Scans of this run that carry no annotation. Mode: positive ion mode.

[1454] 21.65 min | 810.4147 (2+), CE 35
mass: 308.172, 439.212, 456.239, 665.842, 666.344, 666.846, 679.840, 680.342, 680.842, 681.345, 722.384, 722.886, 723.388, 727.378, 727.874, 728.374, 736.382, 736.883, 737.385, 737.886, 787.905, 788.406, 788.907, 792.897, 793.394, 793.893, 994.487, 995.489, 1065.523, 1066.526, 1164.592, 1165.596, 1166.599, 1221.613, 1222.618, 1223.619
abundance: 40, 33, 37, 308, 229, 91, 781, 624, 225, 55, 201, 162, 58, 45, 65, 35, 999, 745, 294, 77, 142, 107, 50, 42, 67, 44, 80, 49, 167, 96, 409, 269, 92, 219, 156, 59

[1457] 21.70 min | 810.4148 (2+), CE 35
mass: 308.172, 456.239, 665.842, 666.343, 666.845, 671.328, 679.840, 680.342, 680.842, 681.344, 722.384, 722.886, 723.387, 727.376, 727.874, 728.374, 736.382, 736.882, 737.385, 737.886, 787.905, 788.406, 788.909, 792.896, 793.393, 793.893, 994.487, 995.488, 1065.522, 1066.526, 1164.591, 1165.595, 1166.598, 1221.613, 1222.618, 1223.620
abundance: 41, 34, 240, 212, 77, 30, 761, 589, 207, 46, 185, 141, 57, 36, 51, 31, 999, 704, 263, 51, 155, 116, 41, 40, 68, 37, 80, 42, 145, 87, 367, 227, 77, 172, 124, 46

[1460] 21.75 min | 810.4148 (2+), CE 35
mass: 308.172, 456.240, 665.842, 666.344, 666.845, 679.840, 680.342, 680.842, 681.345, 722.385, 722.887, 723.388, 727.377, 727.874, 728.372, 736.382, 736.883, 737.385, 737.886, 787.906, 788.406, 788.907, 792.896, 793.394, 793.894, 994.488, 995.489, 1065.523, 1066.526, 1067.532, 1164.592, 1165.596, 1166.599, 1221.613, 1222.618, 1223.620
abundance: 45, 34, 292, 228, 92, 803, 629, 227, 59, 194, 155, 67, 45, 55, 35, 999, 723, 290, 69, 150, 109, 43, 48, 76, 41, 89, 47, 168, 100, 31, 401, 259, 89, 210, 148, 60

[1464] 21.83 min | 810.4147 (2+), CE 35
mass: 308.172, 456.239, 538.281, 665.842, 666.344, 666.845, 679.840, 680.342, 680.842, 681.345, 722.384, 722.886, 723.387, 727.377, 727.874, 728.374, 736.382, 736.883, 737.385, 737.887, 787.905, 788.406, 788.907, 792.897, 793.393, 793.894, 994.486, 995.490, 1065.524, 1066.526, 1164.591, 1165.596, 1166.599, 1221.613, 1222.617, 1223.619
abundance: 37, 34, 29, 236, 200, 77, 727, 567, 200, 42, 175, 139, 52, 38, 58, 29, 999, 681, 238, 49, 152, 106, 40, 47, 63, 42, 76, 38, 143, 85, 355, 236, 74, 160, 125, 46

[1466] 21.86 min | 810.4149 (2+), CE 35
mass: 308.172, 439.212, 456.239, 538.281, 665.842, 666.343, 666.846, 679.840, 680.341, 680.842, 722.384, 722.886, 723.388, 727.377, 727.873, 728.374, 736.382, 736.883, 737.385, 737.889, 787.904, 788.407, 788.907, 792.897, 793.393, 793.894, 994.487, 995.488, 1065.524, 1066.526, 1164.591, 1165.595, 1166.598, 1221.613, 1222.617, 1223.620
abundance: 41, 28, 32, 27, 223, 176, 70, 683, 536, 178, 178, 127, 54, 37, 50, 27, 999, 670, 238, 30, 161, 111, 45, 45, 64, 44, 71, 37, 142, 79, 324, 205, 64, 150, 116, 40

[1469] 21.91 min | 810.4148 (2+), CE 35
mass: 308.172, 456.239, 538.281, 665.842, 666.344, 666.846, 679.840, 680.342, 680.842, 681.345, 722.384, 722.886, 723.388, 727.377, 727.873, 728.373, 736.382, 736.883, 737.385, 737.887, 787.905, 788.406, 788.908, 792.896, 793.393, 793.894, 994.486, 995.489, 1065.523, 1066.526, 1164.592, 1165.596, 1166.599, 1221.614, 1222.618, 1223.618
abundance: 37, 35, 29, 253, 191, 84, 766, 583, 218, 48, 179, 149, 56, 40, 54, 33, 999, 697, 258, 49, 154, 112, 45, 48, 68, 41, 78, 44, 152, 86, 363, 237, 77, 176, 140, 48

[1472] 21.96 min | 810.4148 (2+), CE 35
mass: 308.172, 456.239, 538.280, 665.842, 666.344, 666.846, 679.840, 680.342, 680.842, 681.345, 722.385, 722.887, 723.388, 727.377, 727.874, 728.373, 736.382, 736.883, 737.385, 737.887, 787.905, 788.407, 788.908, 792.897, 793.394, 793.893, 994.487, 995.487, 1065.524, 1066.527, 1164.592, 1165.596, 1166.599, 1221.613, 1222.618, 1223.618
abundance: 38, 34, 30, 240, 197, 77, 745, 560, 215, 47, 189, 152, 63, 40, 54, 35, 999, 717, 267, 57, 156, 109, 42, 41, 68, 39, 79, 40, 153, 85, 365, 225, 77, 173, 124, 53

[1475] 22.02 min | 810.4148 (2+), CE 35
mass: 308.172, 456.239, 665.842, 666.344, 666.846, 679.840, 680.342, 680.842, 681.345, 722.385, 722.887, 723.388, 727.377, 727.873, 728.374, 736.382, 736.883, 737.385, 737.886, 787.905, 788.407, 788.907, 792.896, 793.394, 793.895, 994.486, 995.489, 1065.523, 1066.526, 1067.530, 1164.591, 1165.596, 1166.598, 1221.614, 1222.618, 1223.619
abundance: 43, 39, 319, 239, 93, 853, 669, 239, 64, 206, 176, 71, 41, 61, 37, 999, 758, 332, 83, 139, 117, 48, 44, 74, 45, 92, 48, 184, 108, 36, 435, 280, 101, 241, 170, 67

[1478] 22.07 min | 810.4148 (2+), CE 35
mass: 308.172, 456.238, 538.281, 665.842, 666.343, 666.845, 679.840, 680.342, 680.842, 681.344, 722.385, 722.886, 723.388, 727.376, 727.873, 728.375, 736.382, 736.883, 737.385, 737.886, 787.905, 788.407, 788.907, 792.896, 793.393, 793.896, 994.486, 995.488, 1065.523, 1066.526, 1164.592, 1165.596, 1166.600, 1221.613, 1222.618, 1223.618
abundance: 42, 35, 31, 235, 178, 76, 723, 541, 203, 37, 168, 145, 57, 37, 51, 35, 999, 706, 244, 32, 152, 102, 42, 49, 70, 42, 72, 40, 143, 80, 351, 207, 70, 157, 111, 45

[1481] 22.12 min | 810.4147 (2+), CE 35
mass: 308.172, 456.240, 538.280, 665.842, 666.344, 666.846, 679.840, 680.342, 680.842, 681.345, 722.384, 722.886, 723.388, 727.377, 727.874, 736.382, 736.883, 737.385, 737.887, 787.905, 788.406, 788.907, 792.897, 793.393, 793.893, 994.486, 995.487, 1065.523, 1066.525, 1067.528, 1164.591, 1165.595, 1166.599, 1221.613, 1222.618, 1223.618
abundance: 39, 34, 29, 234, 197, 80, 728, 544, 188, 43, 169, 136, 52, 38, 46, 999, 667, 244, 46, 152, 105, 43, 42, 62, 36, 74, 37, 145, 85, 27, 348, 224, 74, 161, 120, 49

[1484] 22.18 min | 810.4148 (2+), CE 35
mass: 308.172, 456.239, 538.280, 665.842, 666.344, 666.845, 679.840, 680.342, 680.842, 681.345, 722.385, 722.886, 723.388, 727.377, 727.874, 728.373, 736.382, 736.883, 737.385, 737.887, 787.905, 788.406, 788.908, 792.898, 793.393, 793.894, 994.487, 995.488, 1065.523, 1066.526, 1164.591, 1165.596, 1166.599, 1221.612, 1222.617, 1223.618
abundance: 38, 35, 30, 235, 200, 79, 725, 538, 197, 49, 176, 145, 52, 39, 57, 31, 999, 702, 242, 49, 143, 103, 43, 45, 67, 41, 78, 39, 144, 86, 343, 216, 75, 164, 119, 42

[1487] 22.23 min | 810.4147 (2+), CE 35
mass: 308.172, 456.239, 665.842, 666.344, 666.846, 679.840, 680.342, 680.842, 681.345, 722.385, 722.887, 723.388, 727.377, 727.874, 728.373, 736.382, 736.883, 737.385, 737.887, 787.905, 788.406, 788.908, 792.897, 793.393, 793.895, 994.486, 995.490, 1065.524, 1066.525, 1067.528, 1164.592, 1165.596, 1166.599, 1221.614, 1222.618, 1223.618
abundance: 45, 36, 288, 225, 86, 839, 639, 223, 59, 202, 155, 66, 47, 60, 37, 999, 776, 300, 69, 153, 101, 50, 40, 68, 44, 93, 47, 176, 98, 34, 415, 274, 88, 220, 153, 61

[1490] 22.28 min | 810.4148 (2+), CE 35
mass: 308.172, 456.239, 665.842, 666.344, 666.846, 679.840, 680.342, 680.842, 681.345, 722.384, 722.886, 723.388, 727.378, 727.874, 728.374, 736.382, 736.883, 737.385, 737.887, 787.905, 788.406, 788.908, 792.896, 793.394, 793.894, 994.487, 995.489, 1065.523, 1066.526, 1136.599, 1164.592, 1165.596, 1166.599, 1221.613, 1222.618, 1223.618
abundance: 50, 40, 359, 258, 98, 909, 715, 250, 78, 211, 177, 76, 46, 75, 44, 999, 828, 343, 94, 144, 107, 56, 44, 70, 44, 104, 55, 203, 119, 37, 476, 303, 103, 281, 187, 71

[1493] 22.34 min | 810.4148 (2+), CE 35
mass: 308.172, 456.239, 538.281, 665.842, 666.343, 666.846, 679.840, 680.342, 680.842, 681.345, 722.384, 722.887, 723.388, 727.375, 727.874, 736.382, 736.883, 737.384, 737.888, 787.905, 788.406, 788.908, 792.896, 793.393, 793.892, 994.485, 995.488, 1065.523, 1066.526, 1164.591, 1165.596, 1166.599, 1221.613, 1222.618, 1223.616, 1358.675
abundance: 42, 35, 31, 261, 206, 86, 765, 587, 213, 59, 188, 160, 52, 35, 52, 999, 707, 271, 56, 148, 118, 52, 47, 70, 38, 80, 49, 155, 88, 367, 236, 86, 179, 137, 56, 30

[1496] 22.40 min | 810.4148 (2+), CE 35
mass: 308.172, 456.240, 538.280, 665.842, 666.344, 666.846, 679.840, 680.341, 680.842, 681.344, 722.384, 722.886, 723.388, 727.378, 727.874, 728.374, 736.382, 736.883, 737.385, 737.887, 787.905, 788.406, 788.908, 792.897, 793.393, 793.894, 994.486, 995.489, 1065.523, 1066.525, 1164.592, 1165.596, 1166.598, 1221.613, 1222.617, 1223.618
abundance: 44, 35, 31, 254, 193, 80, 770, 582, 213, 56, 192, 144, 65, 38, 57, 34, 999, 689, 254, 57, 154, 109, 44, 44, 67, 40, 78, 45, 148, 90, 367, 238, 82, 187, 139, 50

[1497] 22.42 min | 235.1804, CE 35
mass: 86.096
abundance: 999

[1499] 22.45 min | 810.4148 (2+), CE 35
mass: 308.172, 665.843, 666.344, 666.846, 679.840, 680.342, 680.842, 681.345, 722.384, 722.887, 723.388, 727.377, 727.875, 728.374, 736.382, 736.883, 737.385, 737.886, 787.905, 788.407, 788.907, 792.896, 793.394, 994.487, 995.489, 1065.523, 1066.526, 1067.528, 1136.599, 1164.592, 1165.596, 1166.599, 1221.613, 1222.618, 1223.618, 1358.674
abundance: 50, 366, 279, 107, 927, 744, 264, 78, 241, 188, 86, 51, 67, 49, 999, 825, 373, 104, 124, 110, 56, 41, 60, 110, 62, 221, 125, 42, 44, 510, 321, 114, 306, 201, 75, 40

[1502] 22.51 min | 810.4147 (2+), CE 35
mass: 308.172, 456.239, 665.842, 666.344, 666.845, 679.840, 680.342, 680.842, 681.345, 722.384, 722.886, 723.388, 727.376, 727.874, 728.375, 736.382, 736.883, 737.385, 737.887, 787.905, 788.405, 788.908, 792.896, 793.393, 793.894, 994.487, 995.489, 1065.523, 1066.526, 1164.591, 1165.596, 1166.599, 1221.612, 1222.618, 1223.622, 1358.669
abundance: 39, 34, 223, 186, 73, 704, 531, 197, 29, 174, 146, 56, 39, 54, 26, 999, 684, 242, 33, 158, 105, 42, 45, 71, 49, 78, 36, 143, 82, 328, 205, 64, 149, 108, 38, 27

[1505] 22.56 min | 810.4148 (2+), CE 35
mass: 308.171, 456.239, 538.280, 665.842, 666.343, 666.846, 679.840, 680.341, 680.842, 681.345, 722.384, 722.886, 723.388, 727.377, 727.873, 728.373, 736.382, 736.882, 737.384, 737.887, 787.905, 788.406, 788.908, 792.896, 793.394, 793.894, 994.486, 995.489, 1065.523, 1066.527, 1164.591, 1165.595, 1166.600, 1221.612, 1222.618, 1223.617
abundance: 39, 35, 31, 232, 179, 80, 704, 553, 195, 36, 169, 134, 57, 33, 54, 30, 999, 686, 246, 40, 164, 109, 39, 44, 70, 41, 69, 39, 147, 78, 335, 206, 72, 165, 121, 44

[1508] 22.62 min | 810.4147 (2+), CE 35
mass: 308.172, 439.212, 456.238, 538.281, 665.842, 666.344, 666.846, 679.840, 680.342, 680.842, 681.345, 722.384, 722.886, 723.388, 727.377, 727.874, 736.382, 736.883, 737.385, 737.888, 787.905, 788.406, 788.906, 792.896, 793.393, 793.895, 994.487, 995.490, 1065.523, 1066.525, 1164.592, 1165.596, 1166.599, 1221.613, 1222.618, 1223.618
abundance: 41, 30, 34, 31, 246, 201, 89, 749, 579, 206, 50, 185, 147, 60, 41, 56, 999, 699, 268, 48, 155, 108, 48, 42, 73, 41, 84, 39, 147, 92, 349, 228, 78, 185, 126, 48

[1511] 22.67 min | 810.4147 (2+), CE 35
mass: 308.172, 456.240, 538.281, 665.842, 666.343, 666.846, 679.840, 680.342, 680.842, 681.344, 722.385, 722.886, 723.388, 727.377, 727.875, 728.371, 736.382, 736.883, 737.385, 737.887, 787.905, 788.406, 788.907, 792.896, 793.394, 793.894, 994.487, 995.490, 1065.523, 1066.527, 1164.592, 1165.596, 1166.599, 1221.614, 1222.618, 1223.615
abundance: 40, 34, 29, 233, 178, 77, 713, 559, 196, 36, 171, 133, 56, 41, 52, 29, 999, 698, 251, 39, 155, 111, 46, 40, 65, 39, 73, 39, 153, 76, 327, 215, 69, 167, 117, 42

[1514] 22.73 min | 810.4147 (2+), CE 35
mass: 308.172, 439.213, 456.240, 538.281, 665.842, 666.344, 666.845, 679.840, 680.342, 680.842, 722.385, 722.886, 723.389, 727.377, 727.874, 728.374, 736.382, 736.883, 737.385, 787.905, 788.406, 788.907, 792.896, 793.394, 793.893, 994.487, 995.490, 1065.523, 1066.524, 1164.592, 1165.595, 1166.597, 1221.612, 1222.616, 1223.618, 1358.674
abundance: 42, 25, 35, 30, 218, 176, 69, 716, 545, 176, 167, 133, 61, 34, 51, 29, 999, 720, 253, 168, 117, 38, 43, 69, 41, 68, 38, 136, 74, 327, 199, 59, 151, 109, 38, 25

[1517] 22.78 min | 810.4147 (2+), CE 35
mass: 308.172, 439.212, 456.239, 538.281, 665.842, 666.344, 666.846, 679.840, 680.342, 680.842, 681.344, 722.384, 722.886, 723.388, 727.377, 727.874, 736.382, 736.883, 737.385, 737.886, 787.905, 788.406, 788.907, 792.896, 793.394, 793.894, 994.487, 995.490, 1065.523, 1066.526, 1164.592, 1165.596, 1166.600, 1221.613, 1222.618, 1223.617
abundance: 44, 31, 34, 34, 285, 216, 82, 762, 621, 207, 61, 188, 157, 65, 41, 52, 999, 715, 287, 60, 150, 111, 50, 42, 66, 45, 85, 45, 166, 99, 383, 245, 83, 206, 148, 55

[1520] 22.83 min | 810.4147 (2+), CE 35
mass: 308.172, 456.240, 538.281, 665.842, 666.343, 666.846, 679.840, 680.341, 680.842, 681.344, 722.384, 722.886, 723.388, 727.378, 727.873, 728.372, 736.382, 736.883, 737.385, 737.888, 787.905, 788.406, 788.908, 792.897, 793.393, 793.893, 994.486, 995.489, 1065.523, 1066.526, 1164.591, 1165.595, 1166.600, 1221.613, 1222.617, 1223.618
abundance: 43, 30, 28, 220, 169, 72, 684, 558, 193, 44, 169, 138, 50, 34, 51, 33, 999, 684, 242, 42, 151, 114, 38, 40, 75, 41, 72, 34, 137, 76, 332, 212, 70, 154, 116, 43

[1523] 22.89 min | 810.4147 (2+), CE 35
mass: 308.172, 456.239, 538.281, 665.842, 666.343, 666.845, 679.840, 680.342, 680.842, 681.345, 722.384, 722.886, 723.388, 727.377, 727.875, 728.376, 736.382, 736.883, 737.385, 737.886, 787.905, 788.406, 788.908, 792.897, 793.393, 793.893, 994.487, 995.488, 1065.523, 1066.526, 1164.592, 1165.596, 1166.598, 1221.614, 1222.618, 1223.617
abundance: 41, 35, 31, 237, 201, 83, 731, 566, 203, 45, 180, 143, 61, 38, 52, 29, 999, 683, 248, 47, 153, 100, 42, 44, 73, 42, 76, 40, 146, 83, 351, 223, 73, 169, 120, 51

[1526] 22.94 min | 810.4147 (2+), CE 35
mass: 308.172, 456.239, 538.280, 665.842, 666.344, 666.845, 679.840, 680.342, 680.842, 681.346, 722.384, 722.886, 723.387, 727.377, 727.875, 728.373, 736.382, 736.883, 737.385, 737.886, 787.905, 788.406, 788.907, 792.897, 793.394, 793.893, 994.487, 995.490, 1065.523, 1066.525, 1164.591, 1165.596, 1166.599, 1221.614, 1222.617, 1223.618
abundance: 44, 39, 30, 247, 210, 89, 751, 572, 220, 54, 177, 156, 56, 39, 58, 33, 999, 728, 269, 53, 155, 115, 47, 43, 71, 45, 80, 44, 157, 94, 365, 238, 80, 187, 144, 50

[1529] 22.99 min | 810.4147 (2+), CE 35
mass: 308.172, 456.239, 665.842, 666.343, 666.846, 679.840, 680.342, 680.842, 681.345, 722.384, 722.886, 723.388, 727.376, 727.873, 728.373, 736.382, 736.883, 737.385, 737.887, 787.905, 788.406, 788.908, 792.896, 793.394, 793.893, 994.487, 995.488, 1065.523, 1066.526, 1136.596, 1164.592, 1165.596, 1166.599, 1221.613, 1222.619, 1223.619
abundance: 46, 34, 278, 222, 81, 782, 621, 219, 58, 179, 150, 67, 40, 51, 35, 999, 717, 293, 57, 148, 113, 49, 42, 73, 46, 80, 42, 165, 91, 30, 378, 240, 81, 198, 140, 54

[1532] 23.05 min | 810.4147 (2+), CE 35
mass: 308.172, 456.239, 665.842, 666.344, 666.846, 671.329, 679.840, 680.342, 680.842, 681.345, 722.384, 722.886, 723.387, 727.378, 727.873, 736.382, 736.883, 737.384, 737.887, 787.905, 788.406, 788.908, 792.897, 793.394, 793.893, 994.487, 995.490, 1065.523, 1066.526, 1136.598, 1164.591, 1165.596, 1166.599, 1221.613, 1222.617, 1223.621
abundance: 47, 38, 290, 235, 89, 37, 791, 615, 214, 61, 193, 150, 67, 40, 63, 999, 758, 300, 65, 149, 113, 53, 44, 68, 48, 86, 48, 169, 98, 33, 410, 268, 89, 222, 158, 56

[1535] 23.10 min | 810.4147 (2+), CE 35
mass: 308.172, 439.213, 456.240, 665.842, 666.344, 666.846, 679.840, 680.342, 680.842, 681.345, 722.384, 722.886, 723.388, 727.377, 727.874, 728.373, 736.382, 736.883, 737.385, 737.886, 787.906, 788.406, 788.907, 792.897, 793.394, 793.894, 994.487, 995.488, 1065.523, 1066.526, 1164.592, 1165.596, 1166.599, 1221.613, 1222.618, 1223.619
abundance: 35, 30, 33, 249, 222, 82, 762, 597, 213, 58, 182, 147, 59, 42, 63, 30, 999, 709, 267, 56, 149, 102, 47, 48, 60, 44, 79, 43, 157, 90, 371, 235, 81, 189, 138, 52

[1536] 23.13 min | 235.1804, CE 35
mass: 86.096
abundance: 999

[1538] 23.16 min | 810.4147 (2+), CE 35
mass: 308.172, 456.239, 538.281, 665.843, 666.344, 666.846, 679.840, 680.342, 680.842, 681.345, 722.384, 722.887, 723.389, 727.376, 727.874, 728.373, 736.382, 736.883, 737.385, 737.887, 787.905, 788.406, 788.908, 792.898, 793.393, 793.893, 994.487, 995.488, 1065.524, 1066.525, 1164.592, 1165.596, 1166.600, 1221.614, 1222.618, 1223.617
abundance: 40, 34, 30, 265, 219, 77, 767, 582, 205, 50, 187, 148, 58, 44, 56, 38, 999, 719, 253, 48, 169, 107, 43, 38, 70, 41, 83, 44, 149, 88, 368, 228, 79, 186, 131, 50

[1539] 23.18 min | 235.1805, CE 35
mass: 86.096
abundance: 999

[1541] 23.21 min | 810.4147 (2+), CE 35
mass: 308.172, 439.213, 456.239, 665.842, 666.344, 666.846, 679.840, 680.342, 680.842, 681.344, 722.385, 722.886, 723.388, 727.376, 727.874, 728.375, 736.382, 736.883, 737.385, 737.888, 787.905, 788.406, 788.908, 792.897, 793.393, 793.892, 994.487, 995.491, 1065.523, 1066.524, 1164.591, 1165.596, 1166.598, 1221.613, 1222.618, 1223.619
abundance: 39, 28, 34, 214, 178, 75, 705, 533, 188, 38, 175, 140, 59, 42, 53, 30, 999, 690, 243, 42, 151, 104, 39, 45, 64, 39, 70, 38, 144, 74, 328, 209, 71, 159, 112, 47

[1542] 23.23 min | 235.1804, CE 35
mass: 86.096
abundance: 999

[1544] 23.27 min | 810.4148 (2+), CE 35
mass: 308.172, 456.240, 538.281, 665.842, 666.343, 666.846, 679.840, 680.341, 680.842, 681.345, 722.384, 722.886, 723.388, 727.377, 727.874, 728.372, 736.382, 736.883, 737.385, 737.887, 787.905, 788.406, 788.907, 792.897, 793.394, 793.895, 994.487, 995.489, 1065.523, 1066.526, 1164.591, 1165.596, 1166.599, 1221.613, 1222.618, 1223.620
abundance: 39, 34, 29, 242, 195, 70, 719, 541, 193, 47, 170, 145, 61, 33, 54, 31, 999, 712, 242, 43, 148, 106, 45, 41, 68, 45, 79, 42, 147, 83, 339, 215, 67, 159, 123, 43

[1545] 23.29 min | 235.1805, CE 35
mass: 86.096
abundance: 999

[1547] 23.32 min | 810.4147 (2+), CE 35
mass: 308.172, 456.239, 538.281, 665.842, 666.344, 666.846, 679.840, 680.342, 680.842, 681.344, 722.384, 722.887, 723.388, 727.376, 727.874, 728.373, 736.382, 736.883, 737.385, 737.887, 787.905, 788.406, 788.908, 792.896, 793.394, 793.894, 994.487, 995.490, 1065.523, 1066.527, 1164.591, 1165.596, 1166.599, 1221.613, 1222.617, 1223.618
abundance: 39, 33, 31, 251, 195, 80, 744, 563, 201, 52, 171, 148, 64, 38, 56, 32, 999, 693, 256, 54, 162, 108, 36, 41, 69, 41, 79, 45, 147, 90, 348, 235, 78, 174, 135, 48

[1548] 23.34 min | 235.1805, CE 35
mass: 86.096
abundance: 999

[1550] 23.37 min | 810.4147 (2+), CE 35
mass: 308.172, 456.239, 665.842, 666.344, 666.845, 679.840, 680.341, 680.842, 681.345, 722.384, 722.886, 723.388, 727.377, 727.874, 728.373, 736.382, 736.882, 737.385, 737.887, 787.905, 788.406, 788.907, 792.896, 793.394, 793.893, 994.486, 995.489, 1065.523, 1066.525, 1136.598, 1164.591, 1165.596, 1166.599, 1221.613, 1222.618, 1223.619
abundance: 45, 38, 293, 232, 99, 813, 615, 211, 64, 202, 151, 66, 44, 58, 33, 999, 736, 289, 65, 150, 108, 51, 45, 74, 42, 87, 43, 163, 99, 33, 398, 249, 83, 203, 149, 58

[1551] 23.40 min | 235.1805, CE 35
mass: 86.096
abundance: 999

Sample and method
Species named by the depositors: Chlamydomonas reinhardtii
Instrument: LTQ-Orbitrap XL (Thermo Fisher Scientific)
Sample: organism: Chlamydomonas reinhardtii; strain: C-9
Study: Chlamydomonas reinhardtii metabolite analysis
